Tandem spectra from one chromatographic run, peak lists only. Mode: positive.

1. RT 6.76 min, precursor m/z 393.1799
393.1800=999,
328.9969=181,
391.1707=112,
153.9362=108,
184.0695=108,
375.9677=91,
173.1065=90,
149.0242=86,
310.8795=86,
158.9870=83,
212.9171=83,
279.1985=83,
332.2175=83,
192.9604=82,
119.9550=80,
267.0496=80,
290.9768=80,
314.0703=79

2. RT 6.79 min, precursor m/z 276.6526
184.0734=999,
136.9320=313,
104.1085=266,
112.9906=220,
192.9567=189,
154.9427=182,
210.9683=181,
125.0001=177,
198.9689=171,
180.9574=161,
162.9488=155,
139.0290=129,
228.9799=127,
118.9189=126,
131.0010=122,
240.0287=121,
268.1568=112,
194.9520=111

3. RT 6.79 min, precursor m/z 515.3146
459.2492=999,
104.1076=466,
313.2738=275,
146.9819=174,
478.3289=137,
460.2517=87,
515.3143=62,
184.0736=59,
449.1967=51,
180.9566=50,
240.1001=46,
162.9469=45,
485.7764=43,
479.3320=42,
415.2224=37,
486.2796=33,
314.2778=33

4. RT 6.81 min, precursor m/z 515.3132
459.2481=999,
104.1075=499,
313.2726=294,
146.9821=170,
478.3292=134,
460.2515=110,
184.0742=78,
515.3088=55,
240.0980=53,
162.9473=52,
180.9578=51,
449.1952=48,
479.3317=41,
415.2209=41,
334.9598=39,
198.9673=39,
105.1107=37,
486.2762=37

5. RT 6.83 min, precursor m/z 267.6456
184.0722=999,
136.9309=681,
180.9582=519,
112.9900=430,
118.9215=332,
104.1072=316,
192.9547=308,
198.9664=305,
162.9478=301,
154.9417=282,
210.9666=274,
131.0000=239,
216.9810=171,
166.0636=164,
172.9533=157,
130.0234=110,
150.0371=105,
124.9989=103

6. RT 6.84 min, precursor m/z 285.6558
136.9317=999,
184.0735=768,
118.9191=616,
104.1078=540,
180.9559=534,
154.9431=465,
112.9909=456,
192.9586=368,
162.9460=315,
190.9607=248,
125.0022=233,
150.0367=210,
139.0336=185,
172.9517=185,
185.0788=183,
240.0921=179,
178.0503=156,
198.9678=156

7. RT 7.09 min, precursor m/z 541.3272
485.2621=999,
104.1070=251,
339.2898=231,
486.2636=150,
146.9818=142,
184.0715=77,
504.3424=63,
475.2133=61,
340.2904=55,
441.2379=44,
240.0982=42,
511.7905=41,
121.0997=40,
457.2026=34,
210.9703=30,
505.3477=30,
541.3253=30

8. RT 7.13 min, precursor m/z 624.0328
622.0295=999,
540.0051=156,
477.9882=68,
558.0164=54,
475.9930=45,
455.9844=41,
393.9699=31

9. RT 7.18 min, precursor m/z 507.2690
184.0728=999,
104.1060=319,
507.2687=262,
176.9928=148,
313.2702=137,
415.2195=112,
195.0046=97,
492.3407=81,
124.9978=81,
327.3042=73,
333.1426=70,
365.3111=68,
240.2500=67,
155.1855=62,
258.1156=57,
314.2757=57,
240.1054=56,
413.5042=54

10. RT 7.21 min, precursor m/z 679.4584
679.4634=999,
184.0739=535,
104.1072=123,
632.3906=113,
438.7962=85,
412.0845=81,
549.0639=81,
562.5516=81,
109.1042=80,
302.0886=78,
414.2001=75,
499.0836=73,
548.2303=70,
669.2227=70,
522.3345=67,
257.9979=66,
501.7638=66,
596.2733=66

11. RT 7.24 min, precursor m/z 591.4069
591.4059=999,
184.0754=260,
296.0105=64,
487.7223=61,
535.2783=58,
124.9986=57,
219.0031=57,
419.3610=57,
301.8877=54,
433.2149=53,
508.2722=51,
244.8554=50,
181.0049=48,
503.2802=47,
292.2974=47,
499.9862=47,
571.7362=47,
228.9298=46

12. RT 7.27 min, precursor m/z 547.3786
547.3782=999,
502.2554=275,
459.2160=274,
184.0715=218,
441.2072=133,
477.2223=125,
442.2139=96,
197.9845=89,
504.2642=82,
379.2529=80,
135.1161=78,
478.2395=74,
460.2130=72,
494.0023=65,
134.9241=61,
392.2372=60,
323.2483=56,
280.0888=54

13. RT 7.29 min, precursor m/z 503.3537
503.3531=999,
184.0708=127,
313.2747=87,
124.9985=81,
397.9818=70,
462.9699=67,
360.1488=65,
202.8573=64,
357.2503=63,
186.0816=62,
157.1024=61,
98.9837=59,
104.1082=59,
219.0327=56,
225.0703=55,
263.2053=55,
410.4574=55,
246.1899=54

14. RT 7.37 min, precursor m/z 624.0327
622.0300=999,
540.0049=150,
477.9884=61,
558.0153=55,
393.9703=45,
455.9864=36,
624.0344=30

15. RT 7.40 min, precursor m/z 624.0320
622.0281=999,
540.0044=129,
477.9865=63,
558.0159=47,
475.9923=45,
455.9860=39

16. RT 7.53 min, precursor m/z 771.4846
771.4847=999,
710.6129=56,
184.0704=54,
701.0587=52,
564.3459=44,
439.7675=42,
507.1134=42,
338.9645=41,
722.9833=41,
412.0193=40,
337.2688=39,
185.0747=38,
641.4166=38,
311.0046=37,
647.3172=36,
419.1856=35,
654.5986=35,
482.2522=34

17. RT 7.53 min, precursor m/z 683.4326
683.4312=999,
184.0718=67,
568.2198=44,
341.3047=42,
484.7291=36,
518.2844=33,
515.9898=32,
158.9713=32,
445.1132=31,
622.0340=30,
537.8575=29,
639.2727=29,
282.9343=27,
478.2276=27,
653.5704=27,
337.2190=26,
362.2480=26,
637.3354=26

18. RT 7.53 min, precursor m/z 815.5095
815.5115=999,
184.0720=170,
107.0187=122,
600.1957=110,
419.1832=104,
391.1783=101,
377.4418=97,
612.9887=91,
468.0495=82,
271.9754=79,
561.2628=77,
628.5533=77,
691.2604=77,
283.2926=76,
574.7712=71,
605.3212=71,
390.8718=70,
597.1037=70

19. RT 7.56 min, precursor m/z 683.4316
683.4330=999,
640.2855=48,
639.2841=45,
641.2886=41,
184.0729=36,
419.2372=33,
591.3115=27,
478.2254=26,
192.9598=25,
477.2266=24,
260.1823=24,
341.1262=24,
574.7380=24,
469.7132=23,
183.0643=21,
405.2007=21,
421.2079=21,
540.9684=20

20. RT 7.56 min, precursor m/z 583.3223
155.0086=999,
341.3013=626,
477.2220=317,
98.9845=252,
342.3048=182,
109.1020=159,
268.2676=159,
185.0775=156,
184.0746=145,
495.2338=139,
285.9575=134,
483.2713=127,
409.2569=126,
274.9903=118,
373.2354=108,
118.9215=105,
302.0779=105,
298.1278=102

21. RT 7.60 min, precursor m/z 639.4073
639.4059=999,
184.0724=364,
185.0768=35,
553.2934=18,
477.2276=18,
554.3082=18,
249.9483=13,
481.5229=13,
287.8869=13,
302.1644=12,
375.2008=12,
619.3173=12,
104.1039=12,
258.9511=12,
158.9614=11

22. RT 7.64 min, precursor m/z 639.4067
639.4066=999,
184.0716=79,
199.0908=18,
104.1084=16,
459.2148=13,
553.3095=13,
510.7646=12,
534.6083=12,
287.1814=12,
307.0198=11,
186.0761=11,
243.1113=11,
165.0046=10,
316.9430=10,
353.0234=10,
328.1875=10,
458.8339=10,
570.2900=10

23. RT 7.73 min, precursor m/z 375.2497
375.2494=999,
245.0686=96,
227.0601=67,
293.8986=42,
249.1131=42,
313.2029=41,
153.0247=40,
180.9622=38,
125.0015=37,
248.0863=36,
262.9055=36,
188.0663=35,
215.0542=34,
250.1311=33,
258.8810=32,
107.0827=31,
179.0318=31,
247.0717=30

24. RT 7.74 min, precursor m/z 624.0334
622.0289=999,
540.0050=149,
477.9887=70,
558.0163=44,
475.9916=35,
393.9707=34

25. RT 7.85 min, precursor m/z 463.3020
294.3142=999,
463.3011=524,
312.3241=294,
295.3167=74,
155.0087=67,
392.2920=61,
448.3190=55,
313.3253=34

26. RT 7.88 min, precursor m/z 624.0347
622.0293=999,
540.0048=114,
477.9874=57,
558.0154=42,
624.0352=31

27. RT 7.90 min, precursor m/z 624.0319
622.0296=999,
540.0054=145,
558.0155=49,
477.9877=49,
541.0090=31,
393.9700=30

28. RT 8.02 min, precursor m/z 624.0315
622.0300=999,
540.0062=156,
477.9881=63,
558.0178=45,
393.9714=37,
475.9934=34,
455.9904=31,
413.9761=30

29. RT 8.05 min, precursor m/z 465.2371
465.2373=999,
463.3062=144,
409.1714=100,
309.1406=98,
337.2099=82,
410.1797=78,
295.3221=69,
339.0094=67,
125.0206=64,
161.0924=63,
379.1678=56,
204.0104=55,
373.7921=55,
340.8551=51,
179.0294=49,
226.9379=49,
420.7431=49,
254.0718=48

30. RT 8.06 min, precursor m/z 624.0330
622.0300=999,
540.0066=144,
477.9882=50,
558.0154=46,
455.9865=38,
393.9701=35

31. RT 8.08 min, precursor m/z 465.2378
465.2377=999,
409.1742=137,
309.1226=121,
463.3053=94,
294.3131=81,
319.2038=63,
444.1706=59,
170.9244=55,
102.9714=54,
109.1065=54,
361.8782=54,
383.1054=54,
211.0199=52,
286.1245=52,
153.0412=51,
312.3141=51,
457.9920=50,
302.8922=49

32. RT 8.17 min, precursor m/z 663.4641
663.4612=999,
184.0738=379,
185.0699=92,
129.0693=79,
521.3822=79,
651.3348=74,
628.0406=72,
622.0515=67,
377.2646=66,
561.2214=65,
433.3480=61,
104.1052=58,
227.1280=58,
164.0017=57,
309.0071=57,
661.3108=57,
479.3328=56,
640.9642=56

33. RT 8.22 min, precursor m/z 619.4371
540.0040=999,
477.9866=373,
619.4373=338,
558.0144=306,
475.9906=252,
415.9721=219,
455.9847=204,
331.9532=184,
393.9701=149,
184.0726=130,
413.9758=117,
351.9586=103,
541.0045=97,
291.9374=85,
245.9362=74,
353.9531=69,
336.9477=68,
289.9412=63

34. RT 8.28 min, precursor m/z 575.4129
575.4115=999,
420.0665=140,
205.0181=128,
383.0488=121,
495.2731=111,
278.2284=101,
479.2956=95,
140.9952=94,
126.0710=92,
331.2280=92,
141.0118=88,
208.0039=85,
275.0540=85,
513.1748=85,
175.1155=83,
467.1219=83,
569.6130=83,
399.4578=82

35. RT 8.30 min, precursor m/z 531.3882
531.3843=999,
133.0636=56,
372.8563=55,
335.0312=50,
461.5042=50,
414.9794=48,
338.8780=43,
161.0136=42,
266.0490=42,
95.0848=41,
123.1166=41,
521.2086=41,
368.6526=40,
473.1936=40,
178.9338=39,
275.1234=39,
279.1255=38,
340.2349=38

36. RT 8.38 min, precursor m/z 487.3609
487.3602=999,
326.3310=125,
228.9934=112,
175.0233=103,
159.9093=101,
355.2082=101,
406.2402=101,
304.9010=100,
366.7633=100,
368.2321=100,
220.9342=98,
302.7780=94,
211.9373=92,
331.2071=92,
226.2490=90,
315.2282=89,
484.0782=89,
338.8119=87

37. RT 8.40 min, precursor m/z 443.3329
443.3334=999,
112.9987=157,
339.2327=142,
206.9285=116,
322.2091=112,
170.9996=106,
175.0161=106,
333.9385=106,
368.0253=102,
161.0157=101,
409.1953=97,
204.9807=93,
215.9865=91,
355.2151=89,
98.9837=88,
196.0701=88,
281.9181=88,
320.1974=88

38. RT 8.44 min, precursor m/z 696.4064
511.3983=999,
184.0738=433,
512.4059=338,
171.1015=252,
267.2669=161,
189.1134=159,
421.2620=149,
362.2036=145,
504.3400=141,
639.3614=129,
240.1222=117,
95.0838=115,
409.1049=115,
172.1113=113,
530.5132=111,
97.1064=103,
355.6919=103,
514.4118=103

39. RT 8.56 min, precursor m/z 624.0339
622.0310=999,
540.0073=121,
477.9901=71,
558.0167=48,
413.9763=36,
393.9723=34

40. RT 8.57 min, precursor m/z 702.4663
184.0736=999,
185.0724=201,
125.0042=168,
702.4696=139,
166.0655=123,
622.0122=99,
699.4348=99,
98.9860=97,
682.3190=97,
369.1038=96,
540.0270=96,
104.1035=93,
517.3651=93,
579.1097=93,
537.3063=91,
628.6162=88,
339.2842=86,
479.5792=86

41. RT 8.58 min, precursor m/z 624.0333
622.0300=999,
540.0060=132,
477.9881=77,
558.0165=63,
475.9923=43,
393.9708=36,
624.0334=36,
455.9863=32

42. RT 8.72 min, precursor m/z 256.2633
256.2623=999,
174.8992=170,
172.1674=140,
202.1666=120,
236.2350=120,
140.9193=116,
156.8907=116,
189.9981=113,
116.1085=111,
200.0781=111,
130.9618=109,
172.8889=105,
214.2115=105,
140.9902=100,
157.9720=98,
173.9424=98,
130.1182=96,
151.1510=96

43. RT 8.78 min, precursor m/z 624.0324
622.0298=999,
540.0042=135,
477.9900=56,
558.0139=50,
475.9912=36

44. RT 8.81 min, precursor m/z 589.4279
589.4305=999,
170.0329=153,
371.8380=119,
558.0345=119,
266.9484=113,
248.8551=109,
197.9921=103,
436.7689=103,
184.0776=102,
192.0199=102,
390.0308=97,
323.2318=96,
417.1505=96,
293.9432=94,
521.8485=94,
184.0003=92,
313.2064=90,
147.0806=88

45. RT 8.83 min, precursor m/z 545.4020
545.4011=999,
503.3308=130,
500.2280=121,
321.2137=109,
375.0960=102,
406.3806=99,
310.9461=92,
502.3250=86,
191.0368=83,
397.0191=83,
296.2066=82,
322.2882=81,
372.8099=78,
401.9674=76,
509.2014=76,
250.2512=75,
282.9052=75,
387.2104=73

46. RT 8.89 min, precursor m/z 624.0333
622.0299=999,
540.0060=132,
558.0141=57,
477.9888=51,
475.9952=37,
393.9706=36,
624.0338=33

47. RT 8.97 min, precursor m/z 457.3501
457.3463=999,
158.9966=132,
168.9679=120,
429.4873=115,
244.0405=97,
282.9617=92,
180.9526=85,
347.8383=80,
123.0170=79,
404.3085=79,
253.8813=77,
344.1919=76,
121.0734=74,
165.1098=74,
369.0149=74,
107.9681=73,
177.0085=70,
238.9684=68

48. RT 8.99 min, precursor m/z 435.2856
169.0252=999,
113.0001=778,
275.1258=148,
170.0362=128,
391.1634=115,
241.9603=111,
339.2203=111,
395.6555=111,
94.9896=107,
414.2935=107,
150.0569=105,
242.8853=105,
247.2501=103,
168.8911=101,
348.8820=101,
113.9994=97,
408.0023=97,
184.0754=93

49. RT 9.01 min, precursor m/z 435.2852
169.0257=999,
112.9999=922,
198.9721=96,
162.9530=93,
253.1076=93,
322.2262=91,
428.8307=91,
403.1957=90,
165.1247=88,
140.0015=87,
161.9612=87,
163.0175=87,
321.2073=87,
124.0829=85,
181.0264=83,
121.1193=82,
172.0522=82,
343.2022=80

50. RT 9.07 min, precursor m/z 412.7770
337.2035=999,
376.3189=658,
319.1907=629,
339.2148=290,
377.3204=285,
341.2296=272,
163.0149=262,
124.9997=225,
184.0723=199,
192.9618=151,
166.0754=147,
321.2076=147,
191.0394=145,
355.2067=143,
320.1978=141,
240.0343=138,
323.2391=136,
187.1152=132

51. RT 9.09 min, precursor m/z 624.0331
622.0290=999,
540.0043=167,
477.9883=59,
558.0152=53,
475.9929=44

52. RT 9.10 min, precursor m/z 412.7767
337.2030=999,
321.2054=575,
339.2179=536,
319.1903=521,
163.0117=242,
376.3132=232,
359.2481=223,
341.2297=217,
355.2140=155,
279.9468=136,
338.2108=136,
168.9628=134,
322.2147=132,
199.9599=126,
184.0719=124,
281.9249=124,
320.1965=124,
313.2077=122

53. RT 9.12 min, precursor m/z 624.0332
622.0289=999,
540.0037=162,
477.9866=71,
558.0139=60,
393.9710=41,
475.9918=35

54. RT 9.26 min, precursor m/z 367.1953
367.1942=999,
175.0260=114,
249.0791=112,
210.0527=87,
157.0159=83,
311.1369=74,
276.1082=74,
197.0454=70,
105.0709=67,
232.0697=64,
163.0453=63,
191.0372=62,
144.1032=61,
205.0419=61,
215.0606=61,
160.9883=59,
139.0064=58,
209.0476=57

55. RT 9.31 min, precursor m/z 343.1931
343.1926=999,
147.1136=82,
153.0210=67,
241.0795=63,
223.0618=61,
205.0555=60,
207.1375=60,
97.9677=57,
191.0419=47,
121.0996=44,
313.2131=44,
119.0845=43,
185.1303=43,
171.0359=42,
287.2406=42,
268.1005=42,
203.1355=40,
207.0687=40

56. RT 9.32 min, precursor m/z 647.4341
343.1940=999,
344.1965=276,
361.2030=260,
327.2162=81,
362.2073=72,
384.2198=39,
345.1948=34

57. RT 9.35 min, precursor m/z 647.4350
343.1943=999,
361.2042=257,
344.1973=214,
362.2070=83,
327.2173=60,
367.1942=45,
384.2168=35

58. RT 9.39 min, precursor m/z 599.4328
337.2032=999,
319.1931=690,
338.2057=255,
320.1952=101,
497.2751=75,
355.2152=72,
360.2187=59,
124.0901=44,
361.2142=41,
568.2804=36,
567.2907=35,
498.2802=34,
189.0143=32

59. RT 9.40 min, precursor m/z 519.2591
519.2584=999,
313.1205=266,
447.1865=137,
448.1925=100,
227.0479=91,
307.1088=90,
171.1162=86,
283.1085=83,
314.1243=80,
257.0518=75,
504.2512=72,
251.0430=62,
175.0143=60,
231.0753=60,
308.1300=48,
128.0649=47,
299.1139=43,
172.1176=42

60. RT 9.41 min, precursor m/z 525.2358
525.2366=999,
391.1630=73,
343.1862=28,
361.1504=28,
452.2040=24,
342.3405=24,
339.2226=23,
125.1005=23,
239.1220=21,
290.9443=21,
393.3387=21,
443.2136=21,
392.1672=21,
331.2270=20,
381.1592=19,
287.0401=19,
358.1201=19,
295.1822=18

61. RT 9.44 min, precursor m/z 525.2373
525.2356=999,
392.1699=98,
331.2203=87,
391.1690=84,
478.3238=75,
184.0750=67,
365.0803=61,
321.0815=57,
441.2056=56,
462.4403=55,
343.1738=49,
220.8867=48,
310.8476=48,
255.1324=47,
274.9579=47,
502.1613=47,
298.9012=45,
183.0298=45

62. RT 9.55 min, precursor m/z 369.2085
369.2087=999,
124.0850=259,
194.0630=200,
233.0855=171,
191.9534=144,
273.1223=140,
307.9943=130,
367.2464=130,
229.9122=128,
147.0127=122,
278.8287=122,
308.9936=122,
128.9855=119,
213.0761=119,
269.1440=119,
126.9793=117,
97.0135=115,
148.0836=115

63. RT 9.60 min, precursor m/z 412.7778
337.2034=999,
319.1926=625,
163.0153=500,
355.2168=324,
339.2175=312,
321.2115=271,
359.2449=251,
338.2071=191,
166.0637=168,
369.2102=166,
258.0470=158,
162.9490=145,
341.2307=145,
180.9573=135,
320.2039=133,
327.2255=131,
211.0344=128,
216.9822=126

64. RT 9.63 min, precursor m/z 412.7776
337.2043=999,
319.1945=657,
339.2212=583,
323.2249=382,
163.0143=330,
320.1982=317,
338.2155=317,
184.0731=313,
359.2454=291,
321.2056=273,
124.9991=265,
180.9547=212,
341.2432=206,
136.9322=194,
357.2346=192,
340.2207=168,
369.2008=148,
109.1034=127

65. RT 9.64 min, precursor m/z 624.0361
622.0311=999,
540.0057=152,
477.9900=60,
558.0151=46,
475.9948=40,
393.9709=40

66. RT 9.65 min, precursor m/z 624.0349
622.0298=999,
540.0048=154,
558.0153=60,
477.9896=60,
393.9706=46,
475.9922=39,
455.9866=38

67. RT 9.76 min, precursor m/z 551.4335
313.2043=999,
295.1938=729,
331.2141=693,
257.2474=261,
332.2188=158,
314.2044=155,
275.2619=125,
354.2258=121,
296.1953=118,
333.2198=104,
478.3217=87,
349.2330=86,
315.2104=85,
294.3558=84,
314.7470=79,
120.0855=76,
347.2740=72,
243.1023=71

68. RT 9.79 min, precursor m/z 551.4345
331.2135=999,
313.2039=818,
295.1976=475,
119.0845=339,
263.1254=283,
314.2105=171,
296.2000=169,
332.2209=166,
361.2096=139,
479.3312=135,
419.1868=133,
507.8280=131,
399.2785=129,
195.0292=127,
159.1207=125,
257.2433=123,
171.1143=119,
210.9880=119

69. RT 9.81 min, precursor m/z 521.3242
521.3233=999,
241.1395=123,
519.4324=97,
371.2692=94,
154.9459=92,
465.2467=86,
215.0692=84,
284.0881=84,
256.1796=81,
166.0729=78,
429.1292=73,
125.0007=71,
339.2845=71,
405.2540=70,
335.2058=66,
363.2045=66,
373.3443=66,
439.9694=66

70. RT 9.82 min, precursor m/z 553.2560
553.2563=999,
506.3562=159,
419.1826=124,
420.1844=124,
337.2032=93,
313.2063=91,
410.1162=89,
177.0909=87,
493.4100=85,
158.9970=80,
331.2138=78,
234.9372=77,
421.9938=77,
505.3555=73,
111.1155=71,
171.1248=71,
369.2257=71,
551.5023=70

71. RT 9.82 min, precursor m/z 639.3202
353.1854=999,
639.3224=959,
583.2625=506,
354.1902=367,
584.2725=269,
223.0454=182,
147.0197=174,
175.0149=174,
279.1146=174,
585.2715=168,
121.0211=143,
214.1100=141,
377.0841=141,
505.3152=139,
527.2009=133,
622.3192=131,
297.1309=129,
419.6544=125

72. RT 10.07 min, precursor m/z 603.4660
339.2204=999,
321.2106=426,
357.2270=287,
340.2256=128,
322.2103=103,
358.2344=84,
337.2061=71,
506.3717=63,
520.1636=61,
319.2010=60,
380.2454=52,
422.2514=52,
340.1722=51,
475.3516=51,
180.1496=49,
340.8142=47,
362.2364=47,
117.0710=45

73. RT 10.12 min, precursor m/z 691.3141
691.3117=999,
184.0705=122,
476.1200=85,
186.0903=83,
508.3634=81,
181.0990=77,
219.1421=76,
97.0999=70,
381.1055=70,
434.2977=70,
543.1661=70,
357.1911=68,
401.0340=68,
187.1098=64,
418.1304=64,
378.1972=62,
413.2778=62,
411.7216=60

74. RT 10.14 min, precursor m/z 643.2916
643.2917=999,
371.2228=135,
227.0665=43,
119.0910=41,
458.7863=40,
342.3076=37,
354.1917=37,
497.9462=35,
296.1615=34,
253.2822=33,
274.0739=33,
339.2354=32,
418.2564=32,
623.3179=32,
246.1154=32,
390.2314=32,
346.2343=30,
204.0869=29

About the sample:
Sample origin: Homo sapiens
Mass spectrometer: maXis
Sample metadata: method: organic extract, maXis; material: gastrointestinal mucosal biopsy or stool
Title: Human dataset
Tags: Human, Gastrointestinal tract
